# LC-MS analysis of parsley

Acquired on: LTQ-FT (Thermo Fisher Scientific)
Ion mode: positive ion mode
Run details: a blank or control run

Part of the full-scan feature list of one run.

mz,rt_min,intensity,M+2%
552.9053,16.83,5.5e3,-
691.1225,16.83,5.3e3,-
552.8990,16.87,5.7e3,-
552.8851,16.95,4.9e3,-
614.3367,17.03,8.9e3,-
552.9129,17.03,8.0e3,-
691.1331,17.03,7.1e3,-
502.6485,17.03,5.6e3,-
614.3254,17.11,6.3e3,-
552.8928,17.11,5.7e3,-
552.9037,17.19,4.6e3,-
614.3539,17.35,5.1e3,-
552.9198,17.35,4.8e3,-
691.1462,17.35,4.1e3,-
614.3438,17.39,4.6e3,-
614.3118,17.61,5.2e3,-
502.6379,17.73,4.3e3,-
614.3011,17.89,6.5e3,-
552.8739,17.89,5.9e3,-
691.0817,17.89,5.7e3,-
502.6101,17.89,4.0e3,-
552.8899,17.93,5.4e3,-
614.3113,18.01,5.6e3,-
552.8807,18.05,4.5e3,-
502.6088,18.09,4.0e3,-
614.2928,18.21,6.4e3,-
552.8669,18.21,5.7e3,-
691.1009,18.41,8.0e3,-
552.8846,18.41,7.5e3,-
502.6238,18.41,4.6e3,-
614.3248,18.53,6.1e3,-
691.1127,18.53,5.4e3,-
614.3152,18.57,6.0e3,-
552.8934,18.65,5.2e3,-
614.3058,18.73,7.2e3,-
552.8773,18.73,5.9e3,-
691.0925,18.73,5.9e3,-
614.3493,18.97,6.6e3,-
552.9161,18.97,5.5e3,-
552.9010,19.30,6.9e3,-
614.3316,19.34,7.5e3,-
691.1202,19.34,6.4e3,-
552.8948,19.42,5.1e3,-
502.6400,19.58,4.5e3,-
552.9071,19.74,6.5e3,-
691.1356,19.74,5.7e3,-
502.6481,19.74,4.1e3,-
789.8551,19.74,4.1e3,-
324.2068,19.82,1.7e4,-
614.3590,19.82,6.0e3,-
552.9257,19.82,5.3e3,-
691.1249,19.86,6.6e3,-
614.3426,19.98,4.9e3,-
552.9096,19.98,4.1e3,-
614.3350,20.10,7.5e3,-
614.3217,20.26,6.7e3,-
552.8913,20.26,6.2e3,-
691.1088,20.26,5.5e3,-
502.6298,20.26,4.2e3,-
691.1463,20.46,4.9e3,-
552.9178,20.46,4.5e3,-
552.9253,20.46,4.2e3,-
614.3151,20.74,6.6e3,-
614.3289,20.86,6.7e3,-
691.1166,20.86,5.5e3,-
552.9079,20.94,5.9e3,-
552.8750,20.98,4.1e3,-
691.0950,21.02,5.3e3,-
614.3115,21.06,6.0e3,-
552.8813,21.06,5.4e3,-
552.8915,21.26,5.2e3,-
614.3210,21.30,6.4e3,-
691.1084,21.30,5.1e3,-
552.8835,21.46,4.9e3,-
691.0923,21.46,4.2e3,-
552.9055,21.75,4.8e3,-
614.3261,21.91,6.5e3,-
552.8949,21.91,5.8e3,-
691.1154,21.91,5.7e3,-
502.6337,21.91,4.0e3,-
324.2068,21.99,1.5e4,-
552.9012,22.15,5.2e3,-
614.3046,22.23,7.3e3,-
552.8782,22.23,6.4e3,-
614.3414,22.31,5.7e3,-
691.1235,22.55,5.2e3,-
552.9086,22.55,5.2e3,-
614.3020,22.71,5.3e3,-
552.8742,22.71,5.0e3,-
614.2927,22.87,5.0e3,-
552.8805,22.87,4.5e3,-
691.0844,22.91,5.1e3,-
614.3204,23.03,5.6e3,-
691.1093,23.03,4.9e3,-
552.9054,23.15,5.3e3,-
691.1285,23.15,5.0e3,-
614.3384,23.19,5.9e3,-
614.3482,23.24,6.3e3,-
552.9135,23.24,5.3e3,-
502.6289,23.32,4.2e3,-
232.9800,23.36,4.8e3,-
614.3126,23.40,6.3e3,-
552.8799,23.40,5.5e3,-
274.0065,23.47,4.6e3,-
552.9017,23.64,5.5e3,-
274.0063,23.68,4.9e3,-
552.8921,23.72,6.2e3,-
614.2996,23.84,5.1e3,-
691.0830,23.84,4.5e3,-
552.8715,23.84,4.3e3,-
232.9798,23.96,4.3e3,-
614.2960,24.24,5.5e3,-
552.8659,24.24,5.1e3,-
232.9800,24.28,5.0e3,-
502.6167,24.28,5.0e3,-
789.8182,24.28,4.1e3,-
614.3444,24.40,5.0e3,-
691.1308,24.40,4.2e3,-
552.9092,24.40,4.2e3,-
274.0064,24.44,6.1e3,-
614.3334,24.53,5.8e3,-
552.8991,24.57,6.4e3,-
614.3259,24.61,7.5e3,-
274.0064,24.61,6.4e3,-
691.1161,24.61,6.4e3,-
502.6368,24.61,4.3e3,-
614.3157,24.69,1.0e4,-
552.8853,24.69,8.4e3,-
691.1021,24.69,8.3e3,-
502.6240,24.69,5.3e3,-
1382.1539,24.69,4.4e3,-
614.3021,24.80,5.7e3,-
552.8745,24.80,5.1e3,-
691.0866,24.80,4.9e3,-
691.1249,24.88,5.1e3,-
274.0065,24.92,7.7e3,-
614.3162,25.04,6.8e3,-
552.8909,25.04,6.3e3,-
502.6278,25.04,4.1e3,-
324.2068,25.12,1.4e4,-
691.0734,25.12,4.1e3,-
691.1105,25.24,4.8e3,-
502.6404,25.32,4.3e3,-
552.8857,25.56,6.1e3,-
502.6192,25.56,4.0e3,-
232.9800,25.64,5.3e3,-
691.0862,25.64,5.2e3,-
614.3005,25.68,6.1e3,-
552.8767,25.68,5.6e3,-
691.1165,25.76,5.5e3,-
502.6334,25.76,4.5e3,-
614.3337,25.80,5.2e3,-
552.9127,25.80,4.4e3,-
614.3167,25.84,1.0e4,-
691.1031,25.84,8.2e3,-
789.8338,25.84,5.0e3,-
274.0065,26.00,7.5e3,-
614.3405,26.08,5.8e3,-
552.9085,26.08,5.1e3,-
614.3190,26.16,1.1e4,-
552.8892,26.16,1.0e4,-
691.1078,26.16,9.3e3,-
502.6279,26.16,6.3e3,-
789.8332,26.16,5.7e3,-
1105.7477,26.16,4.9e3,-
394.9223,26.16,4.4e3,-
614.3062,26.31,6.7e3,-
552.8777,26.31,6.1e3,-
691.0907,26.31,5.3e3,-
614.3254,26.35,6.1e3,-
324.2068,26.39,1.4e4,-
552.8977,26.43,5.4e3,-
436.3418,26.43,5.2e3,-
614.3056,26.55,6.9e3,-
552.8769,26.55,6.3e3,-
691.0908,26.55,5.7e3,-
502.6169,26.55,4.3e3,-
274.0065,26.63,8.6e3,-
232.9801,26.63,4.4e3,-
614.3173,26.75,6.6e3,-
552.8872,26.75,5.9e3,-
614.2985,26.83,4.7e3,-
691.0847,26.83,4.0e3,-
274.0065,26.99,8.2e3,-
691.1154,26.99,6.6e3,-
552.8948,26.99,5.4e3,-
789.8425,26.99,4.4e3,-
614.3472,27.07,5.0e3,-
691.1354,27.07,4.4e3,-
552.9122,27.07,4.1e3,-
552.9056,27.15,4.9e3,-
691.1266,27.15,4.6e3,-
552.8757,27.35,6.1e3,-
614.3262,27.47,7.9e3,-
614.3046,27.62,8.6e3,-
552.8800,27.62,7.2e3,-
691.0958,27.62,6.8e3,-
502.6182,27.62,4.9e3,-
552.8684,27.62,4.5e3,-
789.8194,27.62,4.3e3,-
